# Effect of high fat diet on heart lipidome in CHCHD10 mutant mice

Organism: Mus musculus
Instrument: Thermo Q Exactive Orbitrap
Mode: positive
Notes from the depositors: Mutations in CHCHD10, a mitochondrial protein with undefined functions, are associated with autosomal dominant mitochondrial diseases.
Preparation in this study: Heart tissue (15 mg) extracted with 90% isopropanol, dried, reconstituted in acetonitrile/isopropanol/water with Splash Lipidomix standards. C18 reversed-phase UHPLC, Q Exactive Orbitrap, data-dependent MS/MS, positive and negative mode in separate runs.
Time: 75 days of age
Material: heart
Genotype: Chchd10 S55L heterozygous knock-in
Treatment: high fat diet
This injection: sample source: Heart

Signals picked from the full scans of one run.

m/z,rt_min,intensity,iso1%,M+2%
806.630,14.83,3.0e6,-,-
785.514,14.83,6.2e5,-,-
738.646,14.83,3.6e5,-,-
686.180,14.85,9.6e5,47,-
817.559,14.85,7.9e5,119,-
886.506,14.85,6.8e5,85,53
930.505,14.85,6.0e5,75,-
825.538,14.85,5.4e5,120,-
788.558,14.85,5.2e5,62,-
926.525,14.85,4.0e5,88,-
869.529,14.85,3.8e5,-,-
964.522,14.85,3.8e5,-,-
928.590,14.85,3.4e5,-,-
908.487,14.85,3.0e5,-,-
810.527,14.87,2.7e6,43,17
829.051,14.87,2.6e6,25,-
864.617,14.87,1.4e6,57,-
850.606,14.87,7.8e5,-,-
832.507,14.87,5.8e5,51,-
1015.483,14.87,4.5e5,-,-
948.503,14.87,4.5e5,93,-
422.761,14.87,4.2e5,31,-
896.534,14.89,2.0e6,57,17
807.632,14.89,1.8e6,-,-
961.673,14.89,6.1e5,69,-
1015.635,14.89,4.1e5,-,-
868.026,14.89,3.3e5,-,-
913.525,14.90,4.7e6,50,15
883.528,14.90,3.5e6,55,-
688.179,14.90,5.1e5,-,-
809.681,14.90,4.6e5,-,-
734.569,14.90,3.6e5,-,-
601.517,14.92,5.9e6,46,14
861.545,14.92,2.6e6,62,24
899.495,14.92,4.9e5,59,-
714.504,14.92,3.2e5,-,-
866.622,14.92,2.8e5,-,-
878.572,14.94,5.9e6,53,-
905.507,14.94,6.8e5,53,-
890.520,14.94,5.7e5,68,-
899.504,14.94,4.7e5,61,-
916.533,14.96,4.2e5,-,-
841.554,14.96,3.6e5,79,-
851.603,14.96,3.5e5,-,-
786.595,14.98,5.0e5,-,-
803.598,14.98,2.7e5,-,-
648.505,15.00,3.7e5,-,-
752.516,15.00,3.7e5,76,-
940.545,15.00,3.1e5,-,-
854.564,15.02,5.3e6,56,-
818.565,15.02,2.4e6,55,-
599.501,15.02,8.3e5,48,-
802.534,15.04,2.2e6,58,-
764.556,15.04,2.2e6,47,16
870.537,15.04,1.4e6,62,-
818.507,15.04,6.3e5,-,-
712.488,15.04,3.1e5,-,-
771.516,15.04,2.7e5,65,-
778.534,15.06,4.0e6,53,-
826.476,15.06,2.7e6,57,21
626.213,15.06,1.1e6,58,46
647.501,15.06,6.2e5,-,-
939.540,15.06,5.4e5,-,-
692.520,15.06,3.1e5,54,-
832.483,15.08,2.2e6,48,18
504.437,15.08,1.2e6,45,12
465.449,15.08,9.5e5,21,-
483.460,15.08,5.0e5,12,-
917.459,15.08,3.8e5,57,-
721.584,15.10,2.7e6,43,13
464.445,15.10,1.9e6,-,-
792.515,15.10,1.3e6,48,88
482.456,15.10,7.9e5,-,-
819.512,15.10,4.1e5,-,-
814.495,15.10,3.9e5,-,-
766.535,15.10,3.2e5,46,-
711.539,15.12,3.3e6,43,11
727.513,15.12,6.1e5,39,-
743.566,15.12,5.2e5,45,-
520.412,15.12,4.0e5,53,-
796.516,15.12,2.9e5,48,-
848.455,15.12,2.8e5,-,-
760.513,15.14,1.0e6,46,-
366.372,15.14,8.5e5,-,-
429.371,15.16,3.5e5,-,-
857.514,15.18,3.4e5,-,-
1087.683,15.22,3.2e5,-,-
887.558,15.22,2.9e5,-,-
738.505,15.24,3.8e6,41,-
889.526,15.26,4.6e6,51,20
905.502,15.26,1.1e6,66,-
826.598,15.26,9.1e5,-,-
862.507,15.26,7.6e5,81,-
991.635,15.26,6.5e5,-,-
902.523,15.26,5.5e5,-,-
760.484,15.26,5.3e5,-,-
447.345,15.26,3.3e5,-,-
810.601,15.28,1.2e6,38,-
640.585,15.28,1.1e6,57,-
786.528,15.28,1.0e6,60,-
